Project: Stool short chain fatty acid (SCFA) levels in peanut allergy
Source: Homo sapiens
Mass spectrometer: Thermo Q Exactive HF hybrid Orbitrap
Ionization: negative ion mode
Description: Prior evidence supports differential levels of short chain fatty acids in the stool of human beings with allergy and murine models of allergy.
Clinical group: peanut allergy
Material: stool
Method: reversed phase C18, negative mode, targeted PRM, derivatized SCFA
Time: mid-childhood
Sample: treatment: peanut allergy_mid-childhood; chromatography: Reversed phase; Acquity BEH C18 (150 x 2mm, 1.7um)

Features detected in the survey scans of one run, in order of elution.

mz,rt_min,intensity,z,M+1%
174.9144,7.99,1.6e4,-,-
337.8886,7.99,6.4e3,-,-
248.0672,7.99,1.5e4,-,-
396.8816,7.99,8.2e3,-,-
356.1616,8.00,7.4e3,-,-
355.1217,8.00,7.2e3,-,-
433.1274,8.00,7.1e3,-,-
204.9015,8.01,7.6e3,-,-
176.8831,8.01,1.0e4,-,-
229.1315,8.02,2.6e4,-,-
257.1389,8.04,2.2e4,-,-
174.9963,8.04,2.2e4,-,-
436.0211,8.04,1.7e4,-,-
307.0309,8.05,2.5e4,-,-
318.9993,8.05,2.0e4,-,-
180.9286,8.05,1.7e4,-,-
263.1570,8.06,2.6e4,-,-
152.0452,8.06,2.3e4,-,-
301.1227,8.06,2.3e4,-,-
298.9429,8.06,2.2e4,-,-
299.1488,8.06,2.1e4,-,-
174.9138,8.06,2.1e4,-,-
395.0192,8.06,2.4e4,-,-
263.0056,8.06,2.2e4,-,-
325.0317,8.06,2.1e4,-,-
316.8963,8.06,2.1e4,-,-
288.9361,8.07,2.5e4,-,-
361.0818,8.07,2.5e4,-,-
357.1855,8.07,2.1e4,-,-
209.1114,8.08,2.5e4,-,-
361.9974,8.08,2.0e4,-,-
250.8870,8.08,1.8e4,-,-
290.1067,8.08,1.9e4,-,-
244.9471,8.08,1.9e4,-,-
393.1715,8.08,1.8e4,-,-
376.9032,8.08,1.6e4,-,-
328.8940,8.08,1.6e4,-,-
325.1112,8.08,1.4e4,-,-
182.9876,8.09,1.6e4,-,-
299.0955,8.09,1.5e4,-,-
309.8791,8.09,1.4e4,-,-
379.0829,8.09,1.4e4,-,-
271.1006,8.09,1.3e4,-,-
362.9022,8.09,1.0e4,-,-
341.1059,8.09,2.0e4,-,-
224.9868,8.09,1.5e4,-,-
250.1443,8.09,1.3e4,-,-
447.9090,8.09,1.1e4,-,-
165.0546,8.09,1.0e4,-,-
199.8986,8.10,2.5e4,-,-
223.0850,8.10,2.0e4,-,-
317.8919,8.10,1.5e4,-,-
176.8831,8.10,1.0e4,-,-
442.8935,8.10,2.5e4,-,-
322.8862,8.10,1.3e4,-,-
301.9178,8.10,1.1e4,-,-
267.8476,8.10,9.3e3,-,-
210.0399,8.10,7.0e3,-,-
292.9084,8.10,1.1e4,-,-
430.8602,8.10,9.4e3,-,-
255.0329,8.10,9.0e3,-,-
213.1125,8.10,8.5e3,-,-
162.0185,8.10,8.1e3,-,-
265.8894,8.11,1.9e4,-,-
241.8820,8.11,1.5e4,-,-
224.9988,8.11,1.2e4,-,-
214.1067,8.11,1.2e4,-,-
160.9343,8.11,1.1e4,-,-
275.9057,8.11,9.7e3,-,-
358.8604,8.11,9.0e3,-,-
363.8689,8.11,8.5e3,-,-
245.1388,8.11,8.4e3,-,-
257.8187,8.11,8.1e3,-,-
168.9478,8.11,7.7e3,-,-
339.1994,8.11,1.6e4,-,-
247.9230,8.11,1.4e4,-,-
209.8329,8.11,1.2e4,-,-
420.8409,8.11,1.0e4,-,-
242.8741,8.11,1.0e4,-,-
165.8933,8.11,8.5e3,-,-
244.9849,8.11,7.5e3,-,-
163.8962,8.12,2.0e4,-,-
265.8505,8.12,1.8e4,-,-
352.8532,8.12,1.8e4,-,-
168.0291,8.12,1.3e4,-,-
388.8908,8.12,1.1e4,-,-
320.9032,8.12,1.0e4,-,-
202.9856,8.12,9.3e3,-,-
223.9018,8.12,8.1e3,-,-
288.9144,8.12,6.6e3,-,-
159.1015,8.12,1.5e4,-,-
320.8904,8.12,1.4e4,-,-
283.1006,8.12,9.1e3,-,-
243.9556,8.12,8.9e3,-,-
329.1060,8.12,6.8e3,-,-
218.9816,8.13,1.3e4,-,-
385.8794,8.13,1.2e4,-,-
362.1719,8.13,1.1e4,-,-
244.8971,8.13,1.0e4,-,-
438.8735,8.13,9.7e3,-,-
